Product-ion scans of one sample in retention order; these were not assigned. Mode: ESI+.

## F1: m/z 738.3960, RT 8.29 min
m/z          intensité %
244.1761     1
272.1758     1
374.3321     1
437.1761     1
440.2483     1
495.2746     1
499.5127     1
501.5343     1
521.5446     1
566.6252     1
567.8661     1
664.8364     1
704.8840     1
715.3738     1
721.3242     1
721.4084     1
722.4283     1
738.4069     100

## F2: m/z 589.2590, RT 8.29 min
m/z          intensité %
197.1406     92
207.0648     98
248.1690     100
265.1010     67
365.1582     63
377.2410     67
461.1873     70
463.2417     65
539.2976     68
546.2655     78
553.0533     77
561.2632     63
566.5939     82

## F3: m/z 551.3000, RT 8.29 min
m/z          intensité %
89.0601      17
105.0715     100
106.0780     8
121.0668     18
133.0806     7
133.0873     17
165.0910     13
166.0813     9
177.1120     8
225.1305     50
226.1387     8
265.1096     14
269.1497     14
269.1674     7
335.6600     6
437.7429     13
505.2979     7
511.3268     9

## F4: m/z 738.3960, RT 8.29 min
m/z          intensité %
177.1165     1
191.1091     1
274.1523     1
313.2445     1
507.7559     1
522.9028     1
532.2406     1
555.2909     1
563.3896     1
578.3850     1
629.5936     1
633.4077     1
638.2413     1
656.2322     2
662.8931     1
675.7940     1
721.4240     1
738.4065     100

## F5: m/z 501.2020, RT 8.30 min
m/z          intensité %
112.1171     36
157.0532     19
201.1738     29
204.0995     34
207.0598     20
208.0816     30
227.1162     33
257.1588     20
263.2206     25
311.1527     22
321.1885     23
328.1600     20
331.1816     22
337.1170     100
342.2182     29
359.6825     45
400.1837     20
444.3051     22

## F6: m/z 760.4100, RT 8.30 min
m/z          intensité %
85.0697      1
145.0526     1
169.1259     1
313.1268     1
322.6591     1
381.1414     1
396.4814     1
428.5247     1
449.7320     5
581.4769     1
597.2405     1
639.7867     1
697.3129     1
704.0193     1
716.3830     1
746.0610     1
752.3786     1
760.4180     100

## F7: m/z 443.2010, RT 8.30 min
m/z          intensité %
203.1452     100
231.1337     42
231.1457     54
235.1407     33
245.1572     30
259.1306     45
263.1622     47
291.1511     33
291.1600     38
317.0994     30
317.1153     37
319.1669     30
321.1304     39
321.1409     79
362.1627     53
383.1944     32
402.1880     35
408.2591     51

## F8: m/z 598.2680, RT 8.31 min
m/z          intensité %
70.0844      36
216.0998     34
272.1561     100
339.0844     39
413.1213     40
414.1284     47
417.2046     35
448.2675     31
471.2772     32
478.2401     48
490.9148     46
513.2785     45
522.5102     39
552.2412     47
560.8204     57
562.3314     57
566.6547     35
580.3861     43

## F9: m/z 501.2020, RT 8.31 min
m/z          intensité %
121.1102     30
149.0186     56
206.0024     29
239.1375     40
301.0611     47
301.2606     29
337.1192     100
353.1692     34
359.2198     37
371.2447     46
378.1508     85
385.7173     30
414.7519     53
419.2274     29
427.2214     31
483.2040     52
483.2331     75
484.3199     52

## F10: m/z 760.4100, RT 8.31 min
m/z          intensité %
83.0649      1
112.1107     1
177.1119     1
213.1211     1
230.1697     1
237.1130     1
333.3267     1
354.9722     1
465.2387     1
472.2311     1
475.2398     1
475.3354     1
497.3362     1
563.2122     1
579.1620     1
640.5919     1
725.4321     1
760.4202     100

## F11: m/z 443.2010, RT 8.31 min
m/z          intensité %
175.1126     31
189.0888     38
211.1169     40
231.1411     100
235.1230     29
245.1514     28
259.1310     100
263.1565     29
263.1693     83
275.2000     31
291.1579     62
291.1716     59
291.2192     51
319.1515     73
323.1830     72
362.1591     32
362.1782     58
443.2047     58

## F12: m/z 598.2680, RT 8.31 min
m/z          intensité %
89.0662      51
224.2425     40
275.1067     35
287.1682     52
296.1582     46
318.0882     33
331.0995     39
355.0766     100
381.2256     30
413.1236     42
413.1364     68
414.1417     49
421.1612     34
439.2091     71
520.2326     33
541.2866     36
558.2309     69
582.3169     53

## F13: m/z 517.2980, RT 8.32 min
m/z          intensité %
148.0676     61
158.0791     56
165.0950     56
173.1306     53
202.0454     53
235.1316     95
291.1723     78
304.0067     56
332.1349     73
355.2140     100
377.1490     69
383.1974     75
470.5016     80
476.2380     97
476.2921     54
485.1912     59
497.9223     53
500.3397     93

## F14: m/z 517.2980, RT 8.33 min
m/z          intensité %
64.8957      39
133.0927     38
166.0991     50
207.0665     42
211.1246     60
225.1287     39
243.1346     39
319.6525     75
341.1938     45
357.0491     51
392.2567     43
395.0499     45
418.2603     37
429.2165     38
458.1982     38
481.3594     62
495.7582     100
497.2424     47

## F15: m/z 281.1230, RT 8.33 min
m/z          intensité %
206.1075     4
211.1122     19
222.1085     5
223.1055     4
223.1185     5
237.1272     5
239.1473     3
245.1395     3
248.1198     35
249.1256     9
251.1087     10
252.1131     3
263.1439     29
264.1470     6
265.1253     7
266.1307     100
267.1324     9
267.1419     4

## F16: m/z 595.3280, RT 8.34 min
m/z          intensité %
89.0597      28
105.0727     100
121.0642     20
131.0870     10
133.0866     79
134.0937     14
165.0936     8
177.1165     13
211.1208     8
225.1214     18
225.1311     49
267.1827     8
269.1490     23
269.1607     27
269.1711     9
270.1557     11
313.1840     8
552.2091     7

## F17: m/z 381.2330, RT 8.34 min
m/z          intensité %
93.0750      12
112.1214     10
171.0662     100
173.0824     14
193.0402     14
205.1232     10
207.0633     12
231.1883     12
239.2223     15
240.0676     16
242.1376     10
275.1136     14
284.1320     9
303.1166     20
340.1892     10
341.2095     17
347.2697     17
350.2468     11

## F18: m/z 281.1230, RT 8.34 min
m/z          intensité %
211.1140     22
212.1122     3
220.1291     3
223.1052     3
233.0995     4
235.1119     4
237.1284     10
239.1434     5
248.1200     43
249.1250     6
251.1095     5
263.1350     8
263.1461     22
264.1534     3
265.1165     4
265.1323     4
266.1311     100
267.1359     14

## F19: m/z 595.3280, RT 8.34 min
m/z          intensité %
89.0557      14
89.0615      36
105.0698     100
105.0765     39
106.0726     7
121.0658     24
131.0862     11
133.0885     42
149.1033     11
209.1165     7
209.1265     8
221.1408     7
225.1275     37
226.1273     7
265.1243     8
269.1580     60
270.1599     18
270.1725     8

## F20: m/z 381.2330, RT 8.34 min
m/z          intensité %
105.0735     13
159.1278     13
165.1296     13
166.1319     13
171.0614     100
171.0755     16
173.0713     14
173.0824     25
173.0908     22
196.9721     13
231.1346     21
279.2061     23
290.0887     13
295.1628     18
296.2023     28
299.1949     16
323.1728     18
341.2109     36

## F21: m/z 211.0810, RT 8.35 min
m/z          intensité %
137.1009     2
141.0769     4
143.0883     3
152.0581     3
152.0636     5
153.0715     22
154.0796     7
155.0851     6
165.0700     3
167.0856     10
168.0938     25
169.0991     5
178.0764     7
181.0643     10
193.1020     15
195.0847     6
196.0899     100
197.0910     10

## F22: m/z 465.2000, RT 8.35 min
m/z          intensité %
99.0851      23
109.0315     17
185.0433     100
207.0552     27
207.1363     17
259.0919     17
311.0860     19
321.1790     26
341.1987     17
361.1258     24
378.2545     27
405.1903     21
424.1981     19
427.2489     20
429.3775     18
438.7361     19
445.2021     52
447.2184     21

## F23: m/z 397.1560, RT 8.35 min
m/z          intensité %
189.8289     6
195.0686     10
200.0886     7
207.0642     7
211.1189     6
221.1252     7
225.0488     7
227.1507     8
237.1512     6
267.0541     7
267.1208     11
267.1345     7
281.0989     34
281.1093     10
282.1066     6
295.1177     100
341.1193     64
342.1233     13

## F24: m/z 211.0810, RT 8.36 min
m/z          intensité %
128.0662     6
142.0771     6
152.0591     5
153.0717     35
155.0931     7
167.0816     4
167.0906     10
168.0925     38
169.0959     5
169.1035     4
178.0807     6
181.0673     7
181.1091     6
183.1231     5
193.1004     11
195.0800     7
196.0888     100
197.0905     12

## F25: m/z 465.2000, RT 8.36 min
m/z          intensité %
107.0896     73
123.0442     39
126.1032     27
151.0717     61
183.1852     29
185.0427     100
217.0946     26
230.1084     32
255.0893     45
277.0891     71
293.0128     55
309.0880     27
342.1084     80
346.1643     27
367.2662     29
375.3006     58
430.2246     73
433.2628     30

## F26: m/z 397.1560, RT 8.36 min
m/z          intensité %
93.0737      17
181.0882     27
195.0616     14
203.1207     17
207.0638     29
209.1500     13
225.0399     19
266.2539     12
267.0506     16
267.1273     15
281.0974     80
281.1168     30
285.0492     14
295.1082     38
295.1231     99
316.2326     16
341.1186     100
341.1382     55

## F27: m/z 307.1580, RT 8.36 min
m/z          intensité %
88.1142      30
105.0360     32
105.0702     100
123.0806     48
125.0629     41
145.1098     40
165.1123     33
176.0690     55
191.0343     38
205.1042     43
211.1429     33
222.9944     35
224.1499     35
226.1027     32
245.1591     32
266.1742     37
267.1753     94
267.1862     48

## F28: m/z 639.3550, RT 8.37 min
m/z          intensité %
87.0471      12
89.0581      38
105.0677     86
105.0743     59
133.0868     91
147.0809     12
177.1125     16
177.1214     26
197.1029     10
225.1259     46
225.1357     15
226.1274     15
269.1530     100
270.1577     18
270.1714     12
327.1723     16
434.2377     12
599.2033     11

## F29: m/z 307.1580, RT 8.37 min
m/z          intensité %
83.0517      53
91.0548      47
93.0737      67
105.0338     100
107.0515     60
124.0425     74
127.0534     46
131.0898     53
143.0353     89
154.0693     63
154.1260     51
175.1110     47
209.1312     63
210.0523     51
224.1108     56
225.2052     61
226.1228     47
249.1586     49

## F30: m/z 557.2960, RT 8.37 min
m/z          intensité %
89.0651      25
105.0676     26
121.1039     30
133.0901     78
144.0783     100
251.1577     28
296.7535     22
367.3082     27
402.1482     27
430.2251     29
524.0524     24
524.2725     21
539.2784     23
539.8000     25

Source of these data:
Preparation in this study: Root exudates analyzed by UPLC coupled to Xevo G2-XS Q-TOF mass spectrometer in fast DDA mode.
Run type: pooled QC
Dataset: CoverCrop RootExudates LCMS/MS DDA
